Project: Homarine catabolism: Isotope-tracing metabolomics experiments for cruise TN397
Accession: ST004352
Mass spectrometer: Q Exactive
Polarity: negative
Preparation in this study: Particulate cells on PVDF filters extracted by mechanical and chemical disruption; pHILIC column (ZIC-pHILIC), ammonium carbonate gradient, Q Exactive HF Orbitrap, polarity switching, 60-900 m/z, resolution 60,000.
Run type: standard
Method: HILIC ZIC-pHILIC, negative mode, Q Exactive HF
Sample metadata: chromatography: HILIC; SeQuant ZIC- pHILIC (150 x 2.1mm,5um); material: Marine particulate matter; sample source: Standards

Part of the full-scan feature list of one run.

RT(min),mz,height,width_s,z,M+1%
4.55,110.9912,9.8e5,6,-,-
4.57,61.9871,3.7e6,7,-,-
4.58,82.0399,2.2e6,23,-,-
4.61,106.0400,2.6e7,56,1,5
4.61,108.9954,2.3e7,15,1,2
4.61,83.0240,4.4e6,63,-,-
4.61,91.0291,3.3e6,67,-,-
4.61,109.0397,3.3e6,63,-,-
4.61,65.0133,2.3e6,15,1,3
4.61,132.0558,2.3e6,10,-,-
4.61,92.0243,2.1e6,47,-,-
4.61,135.9442,1.7e6,33,1,3
4.61,120.0557,1.5e6,13,1,8
4.61,105.0448,1.3e6,16,-,-
4.61,121.0510,1.1e6,56,-,-
4.61,133.0510,1.1e6,57,-,-
4.61,79.9562,1.0e6,14,-,-
4.61,81.0447,9.9e5,14,-,-
4.61,136.0507,9.8e5,62,-,-
4.61,82.0287,9.6e5,5,-,-
4.61,130.0401,9.5e5,12,1,8
4.61,123.0554,8.9e5,27,-,-
4.61,148.0509,8.8e5,62,-,-
4.61,124.0507,8.2e5,67,-,-
4.61,163.0618,7.8e5,67,-,-
4.61,171.0670,7.8e5,43,1,10
4.61,157.0513,7.4e5,48,-,-
4.61,110.0349,7.3e5,22,-,-
4.61,159.0669,6.9e5,44,-,-
4.61,90.0087,6.7e5,20,-,-
4.63,283.2646,5.6e5,399,-,-
4.66,61.9871,3.6e6,15,-,-
4.69,137.9397,6.5e5,33,-,-
4.70,134.0463,8.9e5,6,-,-
4.82,130.0500,2.6e6,39,-,-
4.89,80.9640,1.3e6,20,-,-
4.90,61.9871,3.6e6,6,-,-
4.90,82.0399,1.5e6,17,-,-
4.99,126.9041,3.5e7,10,-,-
4.99,188.9050,7.9e5,10,-,-
4.99,61.9960,7.1e5,438,-,-
5.01,61.0006,7.3e5,61,-,-
5.02,62.9961,6.3e6,1493,-,-
5.02,81.0447,1.0e6,9,-,-
5.05,61.9952,8.4e6,1392,-,-
5.05,134.0463,6.0e6,28,1,6
5.07,75.0076,6.1e5,349,-,-
5.11,109.0397,1.5e6,5,-,-
5.13,80.9640,9.3e5,14,-,-
5.14,61.9871,9.6e6,13,-,-
5.14,81.0447,7.6e5,10,-,-
5.16,109.0397,2.2e6,6,-,-
5.16,82.0399,1.8e6,11,-,-
5.31,82.0399,1.9e6,9,-,-
5.31,121.0510,1.3e6,20,-,-
5.37,166.0173,9.5e6,22,1,4
5.37,135.9442,5.7e5,91,-,-
5.39,120.0557,9.6e5,19,-,-
5.39,81.0447,9.3e5,8,-,-
5.39,105.0448,8.2e5,27,-,-
5.39,82.0287,6.9e5,17,-,-
5.43,76.9869,9.1e5,5,-,-
5.45,61.9871,3.7e6,12,-,-
5.46,80.9640,9.0e5,15,-,-
5.54,81.0447,9.2e5,8,-,-
5.69,61.9871,3.6e6,14,-,-
5.70,132.0558,2.0e6,26,-,-
5.72,65.0133,2.3e6,61,-,-
5.72,82.0399,2.1e6,19,-,-
5.72,105.0447,1.2e6,19,-,-
5.72,133.0510,1.0e6,48,1,7
5.72,81.0447,9.8e5,19,-,-
5.72,136.0507,9.2e5,27,-,-
5.72,76.9869,9.2e5,4,-,-
5.72,82.0287,9.0e5,87,-,-
5.72,66.0085,7.3e5,18,-,-
5.72,122.0350,6.8e5,15,-,-
5.83,61.9871,3.6e6,7,-,-
5.89,80.9640,9.9e5,22,-,-
5.92,61.9871,3.6e6,5,-,-
5.93,80.9640,9.8e5,7,-,-
6.01,81.0447,9.7e5,8,-,-
6.08,80.9640,8.8e5,5,-,-
6.11,82.0399,2.5e6,16,-,-
6.11,132.0558,2.4e6,31,1,10
6.11,121.0510,1.7e6,6,-,-
6.11,135.0667,6.2e5,5,-,-
6.11,173.0826,5.8e5,6,-,-
6.14,61.9871,3.5e6,10,-,-
6.16,80.9640,9.4e5,23,-,-
6.34,61.9871,3.4e6,7,-,-
6.40,107.0353,8.0e6,4,1,5
6.40,132.0558,5.1e6,4,1,7
6.40,82.0399,4.2e6,4,-,-
6.40,121.0510,3.2e6,4,1,6
6.40,145.0511,3.1e6,4,1,7
6.40,131.0354,2.1e6,4,1,6
6.40,133.0510,2.0e6,4,-,-
6.40,134.0351,1.9e6,4,-,-
6.40,118.0401,1.9e6,4,1,6
6.40,81.0447,1.8e6,17,1,4
6.40,147.0668,1.7e6,4,1,7
6.40,124.0507,1.7e6,15,-,-
6.40,157.0513,1.6e6,4,-,-
6.40,171.0670,1.5e6,4,-,-
6.40,159.0669,1.3e6,4,-,-
6.40,175.0620,9.9e5,4,-,-
6.40,135.0667,9.6e5,4,-,-
6.40,108.0557,9.6e5,4,-,-
6.40,173.0827,9.5e5,4,-,-
6.40,186.0780,9.5e5,4,-,-
6.40,134.0715,9.0e5,4,-,-
6.40,172.0623,8.8e5,4,-,-
6.40,146.0715,8.4e5,4,-,-
6.40,162.0666,7.9e5,4,-,-
6.40,225.0893,7.7e5,4,-,-
6.40,177.0776,7.6e5,4,-,-
6.40,160.0622,7.5e5,4,-,-
6.40,144.0559,7.2e5,4,-,-
6.40,200.0939,6.8e5,4,-,-
6.40,184.0624,6.7e5,4,-,-
6.40,198.0782,6.6e5,4,-,-
6.40,202.0732,5.9e5,4,-,-
6.40,112.0398,5.9e5,4,-,-
6.40,189.0778,5.8e5,4,-,-
6.40,104.0244,5.7e5,4,-,-
6.43,61.9871,3.3e6,13,-,-
6.50,82.0399,1.4e6,4,-,-
6.52,111.0190,2.2e6,25,-,-
6.52,243.0624,2.1e6,23,1,12
6.60,106.0400,3.2e7,6,1,5
6.60,107.0353,1.7e7,4,1,4
6.60,83.0239,7.9e6,4,1,3
6.60,109.0397,7.1e6,4,1,6
6.60,91.0291,5.4e6,5,1,5
6.60,132.0558,5.1e6,4,1,6
6.60,82.0399,5.1e6,4,1,3
6.60,145.0511,4.1e6,4,1,7
6.60,121.0510,3.9e6,4,1,4
6.60,61.9871,3.6e6,11,-,-
6.60,120.0557,3.1e6,4,1,7
6.60,131.0354,2.5e6,4,-,-
6.60,118.0401,2.4e6,4,-,-
6.60,134.0351,2.3e6,4,-,-
6.60,133.0510,2.3e6,4,-,-
6.60,66.0086,2.3e6,4,-,-
6.60,148.0508,2.0e6,4,-,-
6.60,105.0447,2.0e6,4,-,-
6.60,163.0619,1.7e6,4,1,6
6.60,136.0508,1.6e6,4,1,7
6.60,147.0668,1.6e6,4,-,-
6.60,130.0401,1.6e6,5,1,8
6.60,122.0350,1.6e6,4,-,-
6.60,157.0513,1.5e6,4,-,-
6.60,123.0554,1.5e6,4,1,6
6.60,68.0130,1.5e6,14,-,-
6.60,171.0670,1.4e6,4,-,-
6.60,159.0669,1.3e6,4,1,7
6.60,90.0087,1.2e6,4,-,-
6.60,95.0240,1.2e6,4,-,-
6.60,150.0665,1.2e6,4,-,-
6.60,111.0554,1.2e6,7,-,-
6.60,175.0620,1.1e6,4,-,-
6.60,135.0667,1.1e6,4,-,-
6.60,108.0557,9.6e5,4,-,-
6.60,110.0349,9.4e5,21,-,-
6.60,122.0238,9.2e5,10,-,-
6.60,138.0664,8.6e5,4,-,-
6.60,97.0396,8.3e5,6,-,-
6.60,177.0777,8.2e5,4,-,-
6.60,173.0827,8.1e5,4,-,-
6.60,134.0715,8.1e5,4,-,-
6.60,96.0556,8.0e5,5,-,-
6.60,162.0666,7.9e5,4,-,-
6.60,172.0623,7.7e5,4,-,-
6.60,146.0715,7.5e5,4,-,-
6.60,200.0939,7.2e5,4,-,-
6.60,160.0622,7.2e5,4,-,-
6.60,149.0461,6.5e5,4,-,-
6.60,93.0083,6.4e5,8,-,-
6.60,144.0559,6.3e5,5,-,-
6.60,76.9869,6.1e5,13,-,-
6.60,202.0732,6.1e5,4,-,-
6.60,189.0778,6.0e5,4,-,-
6.60,198.0782,5.6e5,4,-,-
6.60,225.0893,5.6e5,4,-,-
6.61,80.9640,8.6e5,8,-,-
6.72,122.0238,1.0e6,14,-,-
6.75,80.9640,8.3e5,12,-,-
6.77,82.0399,1.9e6,9,-,-
6.92,132.0558,1.4e6,20,-,-
6.92,105.0447,6.5e5,19,-,-
6.92,136.0507,5.7e5,15,-,-
7.07,80.9640,1.0e6,46,-,-
7.09,61.9871,3.5e6,5,-,-
7.12,121.0510,7.3e5,5,-,-
7.15,135.0303,2.8e6,15,1,5
7.33,130.0864,1.5e6,15,1,8
7.35,328.0457,3.5e6,21,-,-
7.42,61.9871,3.4e6,20,-,-
7.42,116.0343,2.3e6,15,1,5
7.65,106.0400,1.9e7,4,1,5
7.65,107.0353,1.6e7,4,1,4
7.65,109.0397,5.9e6,4,1,6
7.65,83.0240,5.5e6,4,-,-
7.65,61.9871,5.0e6,24,-,-
7.65,121.0510,4.5e6,4,-,-
7.65,82.0399,4.5e6,4,-,-
7.65,132.0558,4.1e6,4,1,8
7.65,145.0512,3.6e6,4,1,8
7.65,91.0291,3.4e6,4,1,6
7.65,66.0086,3.2e6,4,-,-
7.65,131.0354,2.3e6,4,-,-
7.65,134.0351,2.2e6,4,-,-
7.65,148.0508,1.8e6,4,-,-
7.65,120.0557,1.7e6,4,-,-
7.65,92.0243,1.6e6,4,-,-
7.65,136.0508,1.6e6,4,-,-
7.65,118.0401,1.5e6,4,-,-
7.65,163.0619,1.4e6,4,-,-
7.65,122.0350,1.3e6,4,-,-
7.65,81.0447,1.3e6,4,-,-
7.65,90.0087,1.2e6,4,-,-
7.65,65.0133,1.2e6,24,-,-
7.65,147.0668,1.2e6,4,-,-
7.65,68.0130,1.1e6,4,-,-
7.65,123.0554,1.1e6,4,-,-
7.65,171.0670,1.1e6,4,1,9
7.65,95.0240,1.1e6,4,-,-
7.65,130.0401,1.1e6,4,1,6
7.65,157.0513,1.1e6,4,-,-
7.65,105.0448,1.0e6,4,-,-
7.65,175.0620,9.9e5,4,-,-
7.65,159.0669,9.4e5,4,-,-
7.65,110.0349,9.3e5,13,-,-
7.65,124.0507,9.1e5,4,-,-
7.65,160.0621,8.7e5,4,-,-
7.65,150.0665,8.6e5,4,-,-
7.65,135.0667,8.5e5,4,-,-
7.65,108.0192,8.4e5,4,-,-
7.65,162.0666,7.7e5,4,-,-
7.65,138.0664,7.2e5,4,-,-
7.65,111.0554,7.2e5,4,-,-
7.65,186.0780,7.0e5,4,-,-
7.65,173.0826,6.7e5,4,-,-
7.65,108.0557,6.5e5,4,-,-
7.65,134.0714,6.4e5,4,-,-
7.65,97.0396,6.3e5,4,-,-
7.65,202.0731,6.2e5,4,-,-
7.65,177.0777,6.2e5,4,-,-
7.65,146.0715,5.9e5,4,-,-
7.65,149.0461,5.6e5,4,-,-
7.65,84.0192,5.5e5,4,-,-
7.66,80.9640,7.9e5,8,-,-
7.69,124.9904,1.3e7,12,1,2
7.77,109.0397,1.3e6,22,-,-
7.92,61.9871,2.9e6,6,-,-
7.97,292.1042,1.4e6,24,1,12
8.07,83.0239,1.6e6,11,-,-
8.13,107.0353,5.0e6,4,1,4
8.13,132.0558,2.3e6,4,1,7
8.13,145.0512,1.2e6,4,-,-
8.13,133.0510,9.7e5,4,-,-
8.13,131.0354,8.6e5,4,-,-
8.13,134.0351,8.1e5,4,-,-
8.13,118.0401,7.9e5,4,-,-
8.13,148.0508,7.7e5,4,-,-
8.13,163.0618,6.2e5,4,-,-
8.13,171.0670,6.1e5,4,-,-
8.13,147.0668,5.9e5,4,-,-
8.13,130.0401,5.8e5,6,-,-
8.19,266.0898,3.4e6,15,1,11
8.21,121.0495,1.3e6,10,1,5
8.21,83.0240,1.0e6,7,-,-
8.25,61.9871,3.4e6,35,-,-
8.38,80.9640,8.8e5,40,-,-
8.39,107.0352,5.3e6,4,1,4
8.39,109.0397,2.6e6,6,1,6
8.39,132.0558,2.3e6,4,-,-
8.39,121.0511,1.8e6,4,-,-
8.39,82.0399,1.7e6,6,-,-
8.39,145.0512,1.5e6,4,1,7
8.39,133.0510,9.1e5,4,-,-
8.39,66.0085,8.3e5,5,-,-
8.39,131.0354,8.1e5,5,-,-
8.39,148.0509,7.8e5,5,-,-
8.39,163.0618,7.7e5,5,-,-
8.39,134.0351,7.6e5,5,-,-
8.39,136.0507,7.4e5,6,-,-
8.39,118.0401,7.0e5,4,-,-
8.39,171.0670,6.6e5,5,-,-
8.39,122.0350,6.3e5,6,-,-
8.39,157.0513,5.7e5,5,-,-
8.42,116.9275,6.9e5,31,-,-
8.48,172.9573,8.3e5,26,-,-
8.48,116.9275,6.4e5,17,-,-
8.62,80.9640,8.2e5,6,-,-
8.65,138.0221,5.5e6,12,1,3
8.78,80.9640,1.3e6,36,-,-
8.79,61.9871,3.2e6,31,-,-
8.79,242.0783,2.2e6,12,1,9
8.79,109.0397,1.3e6,6,-,-
8.94,61.0011,6.0e5,11,-,-
9.00,150.0414,1.5e6,13,1,7
9.02,155.0012,1.5e7,12,1,3
9.11,61.9871,3.0e6,8,-,-
9.22,109.0397,1.4e6,16,-,-
9.23,293.1147,2.3e6,15,-,-
9.23,61.9960,6.5e5,193,-,-
9.25,61.9871,3.0e6,6,-,-
9.25,107.0356,1.2e6,5,-,-
9.37,106.0400,1.7e7,5,1,5
9.37,107.0353,1.1e7,4,1,4
9.37,132.0558,5.3e6,3,1,8
9.37,109.0397,5.0e6,4,1,5
9.37,121.0510,4.1e6,4,-,-
9.37,145.0512,3.7e6,4,1,6
9.37,61.9871,3.6e6,6,-,-
9.37,83.0239,3.4e6,7,1,4
9.37,91.0291,3.0e6,5,1,4
9.37,82.0399,2.9e6,4,1,4
9.37,131.0354,2.1e6,3,-,-
9.37,133.0510,2.0e6,3,-,-
9.37,148.0509,1.9e6,4,1,6
9.37,66.0085,1.7e6,4,-,-
9.37,120.0557,1.7e6,4,-,-
9.37,134.0351,1.7e6,4,-,-
9.37,118.0401,1.6e6,3,-,-
9.37,136.0507,1.6e6,4,-,-
9.37,163.0619,1.6e6,4,-,-
9.37,171.0670,1.5e6,3,-,-
9.37,157.0512,1.4e6,3,-,-
9.37,92.0243,1.3e6,7,-,-
9.37,159.0669,1.3e6,4,-,-
9.37,122.0350,1.2e6,4,-,-
9.37,147.0668,1.2e6,3,-,-
9.37,130.0401,1.2e6,4,-,-
9.37,175.0620,1.2e6,3,-,-
9.37,81.0447,1.2e6,5,-,-
9.37,105.0448,1.1e6,5,-,-
9.37,90.9702,1.0e6,7,-,-
9.37,150.0665,9.8e5,4,-,-
9.37,123.0554,9.3e5,5,-,-
9.37,160.0621,8.9e5,4,-,-
9.37,68.0130,8.8e5,9,-,-
9.37,135.0667,8.6e5,5,-,-
9.37,90.0087,8.3e5,4,-,-
9.37,173.0827,8.2e5,3,-,-
9.37,95.0240,7.9e5,5,-,-
9.37,172.0622,7.6e5,4,-,-
9.37,186.0780,7.5e5,5,-,-
9.37,146.0715,6.9e5,4,-,-
9.37,200.0939,6.9e5,3,-,-
9.37,202.0732,6.7e5,4,-,-
9.37,108.0193,6.7e5,4,-,-
9.37,108.0557,6.7e5,3,-,-
9.37,134.0715,6.7e5,4,-,-
9.37,124.0506,6.5e5,5,-,-
9.37,162.0666,6.2e5,4,-,-
9.37,189.0778,6.0e5,4,-,-
9.37,177.0777,6.0e5,4,-,-
9.37,149.0461,6.0e5,4,-,-
9.40,172.9573,8.8e5,27,-,-
9.49,61.9871,2.6e6,9,-,-
9.55,92.0243,7.8e5,8,-,-
9.55,256.0596,6.7e5,12,1,8
9.57,80.9640,7.9e5,15,-,-
9.72,282.0847,1.9e6,14,-,-
9.77,154.0172,5.9e6,13,1,4
9.80,61.9871,2.7e6,38,-,-
9.89,80.9640,8.9e5,18,-,-
9.89,132.0558,7.5e5,14,-,-
9.95,455.0979,6.2e5,22,1,18
10.06,80.9640,8.4e5,9,-,-
10.07,141.0661,2.7e6,11,1,7
10.21,135.0290,7.4e6,11,1,4
10.25,61.9871,2.4e6,4,-,-
10.31,80.9641,8.7e5,15,-,-
10.34,109.0397,1.4e6,43,-,-
10.39,61.9871,2.5e6,14,-,-
10.42,132.0558,9.5e5,39,-,-
10.46,239.1150,1.4e6,12,1,12
10.48,253.0931,2.3e6,13,1,9
10.49,160.0608,3.6e6,8,1,7
10.62,74.9927,1.2e6,82,-,-
10.66,344.0405,2.0e6,11,1,12
10.75,124.0064,7.4e6,13,-,-
10.75,61.9871,2.6e6,15,-,-
10.77,80.9640,8.1e5,27,-,-
10.83,181.0712,3.7e6,11,1,7
10.84,61.9871,2.4e6,6,-,-
10.90,91.0291,9.7e5,55,-,-
10.92,61.9960,5.6e5,139,-,-
10.94,80.9640,9.3e5,18,-,-
10.95,90.9702,7.8e5,8,-,-
10.97,107.0353,1.5e6,11,1,5
10.97,109.0397,1.3e6,23,-,-
10.97,132.0558,9.6e5,17,1,8
11.03,61.9871,2.3e6,4,-,-
11.10,61.9871,2.2e6,5,-,-
